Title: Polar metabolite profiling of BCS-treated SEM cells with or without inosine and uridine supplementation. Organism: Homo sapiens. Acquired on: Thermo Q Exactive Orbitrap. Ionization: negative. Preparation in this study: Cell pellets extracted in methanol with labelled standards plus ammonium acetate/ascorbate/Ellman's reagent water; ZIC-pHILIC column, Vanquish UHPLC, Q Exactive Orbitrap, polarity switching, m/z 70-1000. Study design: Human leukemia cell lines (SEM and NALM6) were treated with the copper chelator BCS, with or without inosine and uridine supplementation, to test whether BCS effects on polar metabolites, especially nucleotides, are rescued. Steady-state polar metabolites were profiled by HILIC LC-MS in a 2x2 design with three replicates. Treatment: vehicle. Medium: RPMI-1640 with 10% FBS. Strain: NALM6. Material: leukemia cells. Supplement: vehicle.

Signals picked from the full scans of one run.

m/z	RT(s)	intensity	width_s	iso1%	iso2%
408.047	560	1.5e7	23	-	-
426.057	560	9.9e6	23	-	-
83.014	560	3.8e6	9	5	-
87.009	562	3.8e7	12	-	-
101.025	563	1.1e7	9	-	-
75.009	564	1.5e7	10	-	-
105.020	564	4.7e6	7	-	-
277.943	566	1.3e7	17	8	11
145.016	566	1.0e7	22	7	5
75.009	567	1.5e7	7	3	1
406.031	567	5.0e6	21	-	-
424.042	567	4.9e6	21	-	-
127.005	567	3.1e6	13	-	-
89.024	567	2.2e6	34	-	-
163.026	568	2.6e7	14	5	1
207.015	568	2.6e7	15	6	-
425.038	568	2.0e7	21	15	-
407.028	568	1.9e7	21	14	-
127.005	571	2.9e6	34	-	-
96.970	574	2.4e6	8	-	-
333.059	576	2.4e6	14	13	5
101.025	580	3.3e6	16	-	-
94.981	581	3.9e6	67	-	-
96.970	582	3.4e6	26	-	-
105.020	584	9.2e6	10	4	-
133.016	586	7.3e7	14	4	1
333.027	586	7.0e6	13	11	2
395.028	586	6.6e6	14	13	4
377.017	586	6.5e6	15	12	-
351.038	586	6.4e6	13	12	3
319.012	586	5.7e6	10	9	3
275.022	586	4.6e6	9	8	-
348.026	586	2.3e6	17	-	-
363.002	586	2.1e6	10	10	-
177.005	586	2.0e6	16	10	-
349.022	588	8.4e6	17	12	3
115.005	588	7.9e6	14	5	-
179.057	589	1.6e7	17	7	1
168.992	590	2.3e6	10	-	-
94.981	591	4.0e6	12	-	-
99.009	592	2.9e6	12	-	-
393.012	595	9.2e6	17	11	3
136.035	595	3.5e6	5	-	-
170.995	595	3.0e6	12	7	-
392.016	595	2.4e6	17	-	-
94.981	598	3.8e6	27	-	-
437.019	602	3.7e6	19	17	-
135.031	604	5.4e8	7	4	1
136.034	604	2.4e7	21	-	-
423.022	605	2.9e8	31	14	3
207.015	605	1.2e8	19	7	2
422.026	605	6.9e7	33	-	-
415.037	605	4.6e6	20	15	-
117.021	605	2.9e6	8	-	-
565.049	606	6.1e6	15	21	7
456.993	606	3.9e6	23	16	-
135.026	606	3.5e6	15	-	-
135.027	606	3.0e6	26	-	-
647.006	606	1.9e6	12	29	-
89.024	607	2.3e6	48	-	-
137.035	609	5.1e6	7	6	-
135.036	609	2.9e6	21	-	-
127.005	610	2.1e6	13	10	-
735.982	611	3.4e6	19	38	19
117.021	612	2.1e6	16	6	-
505.988	613	2.4e7	17	11	3
527.957	613	6.9e6	20	-	-
263.475	613	6.4e6	16	23	-
426.021	614	2.0e6	19	-	-
380.064	617	2.9e6	16	16	-
378.036	620	3.1e6	29	-	-
379.033	621	1.2e7	31	14	-
362.041	621	2.5e6	23	-	-
363.038	622	9.5e6	23	-	-
119.000	631	4.6e6	5	-	-
129.021	632	3.7e6	14	-	-
94.981	633	4.2e6	12	-	-
119.000	636	8.7e6	12	3	1
335.006	636	8.2e6	14	11	3
94.981	636	4.1e6	7	-	-
334.010	636	2.0e6	15	-	-
136.034	638	5.6e6	21	-	-
335.043	646	6.2e6	21	11	2
129.021	647	3.3e6	11	-	-
94.981	651	4.2e6	11	-	-
267.036	651	3.0e6	18	11	-
425.038	652	1.6e7	12	12	2
424.041	652	3.9e6	12	-	-
88.988	653	2.0e7	5	-	-
165.042	655	1.7e7	18	5	1
209.031	656	1.0e7	16	7	2
94.981	656	3.9e6	9	-	-
427.054	656	2.5e6	13	13	3
88.988	658	4.8e7	4	-	-
304.996	659	9.4e6	12	10	3
307.011	660	7.8e6	13	9	2
304.000	660	2.4e6	12	-	-
306.015	660	1.9e6	15	-	-
88.988	661	5.9e7	12	2	1
148.956	661	2.5e6	14	-	-
88.988	662	5.5e7	4	2	1
298.917	663	3.1e6	12	-	-
220.940	665	9.5e6	14	3	4
94.981	667	3.6e6	8	-	-
129.021	667	2.9e6	6	-	-
205.000	672	4.3e6	17	7	2
96.960	672	4.2e6	11	-	-
88.988	674	2.5e7	7	-	-
409.043	678	7.3e6	26	14	4
96.960	678	4.2e6	14	-	-
129.021	678	3.1e6	11	-	-
391.033	681	5.0e6	26	13	-
94.981	684	3.9e6	16	-	-
504.930	684	3.3e6	16	22	15
251.962	684	2.0e6	18	23	-
191.021	685	5.6e7	19	7	1
482.961	685	9.0e6	18	10	4
154.016	685	4.8e6	24	6	-
111.010	685	4.5e6	24	6	-
198.004	685	2.1e6	68	9	-
129.021	686	4.8e6	20	-	-
94.981	691	3.9e6	12	-	-
88.988	691	3.0e6	13	-	-
338.989	693	2.3e6	24	7	3
362.041	696	2.9e6	25	-	-
363.038	698	1.1e7	25	13	-
96.960	702	2.2e6	14	-	-
106.997	704	3.5e6	6	-	-
381.048	706	2.1e7	21	13	4
481.977	706	2.3e6	18	11	-
380.052	707	5.1e6	19	-	-
94.981	711	3.6e6	12	-	-
198.987	711	2.4e6	22	-	-
124.000	712	1.4e7	21	6	-
197.987	713	5.4e8	20	7	5
153.998	713	1.0e8	21	6	4
129.021	713	8.0e6	15	6	-
151.995	713	2.6e6	20	12	27
108.005	713	2.4e6	21	11	-
173.010	714	8.6e6	16	-	-
106.997	714	7.7e6	9	8	7
152.990	715	6.5e6	20	11	8
197.980	715	3.3e6	20	-	-
122.992	715	2.8e6	20	9	23
155.994	717	4.4e6	5	-	-
110.992	717	2.2e6	22	-	-
106.997	719	7.7e6	9	-	-
116.984	720	2.3e6	7	-	-
129.021	724	4.4e6	30	-	-
427.054	732	2.8e6	39	15	5
116.984	735	1.1e7	25	3	1
337.041	735	6.7e6	15	12	-
94.981	738	4.0e6	28	-	-
312.036	747	3.0e6	20	13	2
521.983	747	2.0e6	23	12	4
189.005	753	1.1e7	14	7	1
198.005	756	4.0e6	92	-	-
94.981	757	3.9e6	10	-	-
347.026	763	1.9e7	18	14	3
187.967	768	2.5e6	17	5	5
129.021	768	2.1e6	37	-	-
127.005	775	6.9e6	17	5	1
94.981	780	3.7e6	5	-	-
337.041	782	9.1e6	17	14	3
94.981	785	3.8e6	52	-	-
320.062	787	3.1e7	13	12	2
302.052	787	1.4e7	14	12	2
240.052	787	2.2e6	13	13	-
289.020	798	3.9e6	17	12	2
129.021	804	1.9e6	103	-	-
347.026	826	1.0e7	19	14	3
173.105	838	3.1e6	24	7	-
94.981	894	3.9e6	68	-	-
410.960	905	3.1e7	25	17	9
94.981	909	3.8e6	19	-	-
94.981	927	3.7e6	16	-	-
94.981	945	3.7e6	7	-	-
94.981	953	3.7e6	8	-	-
94.981	958	3.7e6	11	-	-
94.981	990	3.7e6	40	-	-
94.981	1033	3.6e6	12	-	-
